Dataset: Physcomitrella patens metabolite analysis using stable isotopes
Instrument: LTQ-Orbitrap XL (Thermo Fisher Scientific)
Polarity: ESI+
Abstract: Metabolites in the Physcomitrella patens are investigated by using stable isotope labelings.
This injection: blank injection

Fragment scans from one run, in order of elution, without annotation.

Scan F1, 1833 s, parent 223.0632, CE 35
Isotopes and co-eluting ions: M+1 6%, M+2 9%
**major [above 50% of base peak]** 208.1044
**moderate [10-50%]** 183.0837
**minor [below 10%]** 207.2454 / 210.1118

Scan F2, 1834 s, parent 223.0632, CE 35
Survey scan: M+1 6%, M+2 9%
**major [above 50% of base peak]** 209.0691
**minor [below 10%]** 184.0837 / 211.1053

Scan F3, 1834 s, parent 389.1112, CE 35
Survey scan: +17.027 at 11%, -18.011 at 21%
**major [above 50% of base peak]** 297.0309
**moderate [10-50%]** 149.0173 / 281.1417 / 371.0349
**minor [below 10%]** 132.9370 / 223.0365 / 283.0738 / 324.2275 / 325.2082 / 326.1667 / 343.2493 / 344.2997 / 347.7421 / 353.1861 / 370.3878

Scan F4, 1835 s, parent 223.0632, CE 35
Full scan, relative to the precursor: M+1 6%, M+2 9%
**major [above 50% of base peak]** 207.1288
**moderate [10-50%]** 208.1716
**minor [below 10%]** 209.0524

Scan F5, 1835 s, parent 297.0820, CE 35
**major [above 50% of base peak]** 281.0873

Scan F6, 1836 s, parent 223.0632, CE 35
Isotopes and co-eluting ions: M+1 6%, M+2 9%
**major [above 50% of base peak]** 208.0248
**minor [below 10%]** 183.0513 / 210.0813

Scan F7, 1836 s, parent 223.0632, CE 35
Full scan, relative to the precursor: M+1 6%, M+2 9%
**major [above 50% of base peak]** 209.0454
**minor [below 10%]** 184.0795 / 211.0614

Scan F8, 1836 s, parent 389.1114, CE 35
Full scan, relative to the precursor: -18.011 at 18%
**major [above 50% of base peak]** 296.9909
**moderate [10-50%]** 326.1155 / 370.8743
**minor [below 10%]** 149.0563 / 223.0152 / 267.2318 / 307.2370 / 325.0294 / 342.8937 / 343.9657 / 348.2104 / 353.1194 / 372.4584 / 374.1960 / 379.7760

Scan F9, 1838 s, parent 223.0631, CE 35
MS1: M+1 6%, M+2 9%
**major [above 50% of base peak]** 207.1443
**moderate [10-50%]** 208.0963
**minor [below 10%]** 209.0489

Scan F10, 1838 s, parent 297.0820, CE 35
**major [above 50% of base peak]** 281.0867

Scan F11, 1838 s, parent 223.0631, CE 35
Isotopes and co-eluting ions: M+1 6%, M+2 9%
**major [above 50% of base peak]** 208.1030
**moderate [10-50%]** 183.0773
**minor [below 10%]** 207.2085 / 210.0354

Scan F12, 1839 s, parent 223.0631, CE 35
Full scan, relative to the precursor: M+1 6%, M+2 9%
**major [above 50% of base peak]** 209.0731
**minor [below 10%]** 184.1240 / 211.1288

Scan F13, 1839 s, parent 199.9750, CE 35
**major [above 50% of base peak]** 158.9521
**minor [below 10%]** 176.9514

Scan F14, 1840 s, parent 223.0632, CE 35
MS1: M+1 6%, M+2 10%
**major [above 50% of base peak]** 207.0738
**moderate [10-50%]** 208.1405
**minor [below 10%]** 209.0825

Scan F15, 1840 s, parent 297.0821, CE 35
**major [above 50% of base peak]** 281.1193
**minor [below 10%]** 279.2039

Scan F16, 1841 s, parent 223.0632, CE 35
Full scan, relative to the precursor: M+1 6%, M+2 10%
**major [above 50% of base peak]** 208.1263
**moderate [10-50%]** 210.1211
**minor [below 10%]** 182.9532

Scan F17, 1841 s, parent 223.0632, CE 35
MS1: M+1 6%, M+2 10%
**major [above 50% of base peak]** 209.0603
**minor [below 10%]** 184.0321 / 211.0754

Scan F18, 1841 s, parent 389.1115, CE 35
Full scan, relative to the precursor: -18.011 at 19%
**major [above 50% of base peak]** 297.0217
**moderate [10-50%]** 149.1902 / 343.1600 / 371.1274
**minor [below 10%]** 167.0291 / 223.2412 / 281.1799 / 307.2459 / 325.2012 / 326.2548 / 348.0099 / 372.1595

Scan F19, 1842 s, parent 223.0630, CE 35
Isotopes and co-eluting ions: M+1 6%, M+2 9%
**major [above 50% of base peak]** 207.0747
**moderate [10-50%]** 208.1341
**minor [below 10%]** 209.0844

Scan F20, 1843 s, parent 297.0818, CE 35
**major [above 50% of base peak]** 281.1098
**minor [below 10%]** 279.2340

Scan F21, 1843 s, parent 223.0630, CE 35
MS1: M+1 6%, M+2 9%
**major [above 50% of base peak]** 208.0345
**minor [below 10%]** 182.9790 / 210.0503

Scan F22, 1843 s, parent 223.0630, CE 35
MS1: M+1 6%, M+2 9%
**major [above 50% of base peak]** 209.0380
**minor [below 10%]** 184.0601 / 211.0891

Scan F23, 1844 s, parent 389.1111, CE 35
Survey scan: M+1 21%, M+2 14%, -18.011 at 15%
**major [above 50% of base peak]** 296.9961
**moderate [10-50%]** 149.1289 / 223.0852 / 371.1566
**minor [below 10%]** 166.8583 / 281.2444 / 325.2268 / 326.2184 / 343.1634 / 344.1919 / 353.7690 / 370.4076

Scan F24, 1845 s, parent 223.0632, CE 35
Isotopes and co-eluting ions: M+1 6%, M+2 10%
**major [above 50% of base peak]** 207.0909
**moderate [10-50%]** 208.1457
**minor [below 10%]** 209.0519

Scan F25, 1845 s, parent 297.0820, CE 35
**major [above 50% of base peak]** 281.1011

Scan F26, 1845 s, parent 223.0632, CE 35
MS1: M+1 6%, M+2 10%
**major [above 50% of base peak]** 208.1261
**moderate [10-50%]** 183.0312
**minor [below 10%]** 207.2361 / 210.0275

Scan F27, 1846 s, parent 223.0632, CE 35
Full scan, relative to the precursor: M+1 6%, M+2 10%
**major [above 50% of base peak]** 209.0494
**moderate [10-50%]** 211.0361

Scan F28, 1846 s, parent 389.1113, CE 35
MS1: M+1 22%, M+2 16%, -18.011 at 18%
**major [above 50% of base peak]** 296.9367
**moderate [10-50%]** 371.0989
**minor [below 10%]** 149.0527 / 166.8057 / 280.9903 / 325.0782 / 326.1259 / 342.8862 / 343.9824 / 347.9103 / 352.8762

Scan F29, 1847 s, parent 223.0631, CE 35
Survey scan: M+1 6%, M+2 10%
**major [above 50% of base peak]** 207.1030
**moderate [10-50%]** 208.1330
**minor [below 10%]** 209.0686

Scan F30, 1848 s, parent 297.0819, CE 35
**major [above 50% of base peak]** 281.1013

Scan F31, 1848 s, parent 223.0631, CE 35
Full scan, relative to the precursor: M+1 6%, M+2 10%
**major [above 50% of base peak]** 207.9915
**moderate [10-50%]** 182.9571
**minor [below 10%]** 210.1006

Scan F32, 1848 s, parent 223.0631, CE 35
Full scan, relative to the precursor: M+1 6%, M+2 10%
**major [above 50% of base peak]** 209.0124
**moderate [10-50%]** 211.0768
**minor [below 10%]** 184.0422

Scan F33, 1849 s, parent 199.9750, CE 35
**major [above 50% of base peak]** 158.9628
**minor [below 10%]** 74.0856

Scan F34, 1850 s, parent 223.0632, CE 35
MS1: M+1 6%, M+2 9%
**major [above 50% of base peak]** 207.1139
**moderate [10-50%]** 208.0886
**minor [below 10%]** 209.0117

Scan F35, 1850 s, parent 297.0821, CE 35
**major [above 50% of base peak]** 281.0684

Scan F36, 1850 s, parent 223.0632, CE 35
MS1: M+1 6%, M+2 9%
**major [above 50% of base peak]** 208.0972
**moderate [10-50%]** 182.9732 / 210.0553
**minor [below 10%]** 207.2418

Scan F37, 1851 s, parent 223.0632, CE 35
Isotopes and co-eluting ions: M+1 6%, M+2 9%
**major [above 50% of base peak]** 209.0782
**minor [below 10%]** 183.9800 / 211.1376

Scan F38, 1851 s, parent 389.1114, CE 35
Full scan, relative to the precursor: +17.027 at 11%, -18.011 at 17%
**major [above 50% of base peak]** 297.0438
**moderate [10-50%]** 371.1216
**minor [below 10%]** 149.0038 / 167.0378 / 223.2029 / 281.1265 / 307.1204 / 325.0515 / 326.1181 / 343.1589 / 370.0755

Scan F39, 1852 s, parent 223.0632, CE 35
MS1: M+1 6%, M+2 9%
**major [above 50% of base peak]** 207.0710
**moderate [10-50%]** 208.1369
**minor [below 10%]** 209.0735

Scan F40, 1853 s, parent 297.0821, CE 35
**major [above 50% of base peak]** 281.1409
**minor [below 10%]** 279.1661
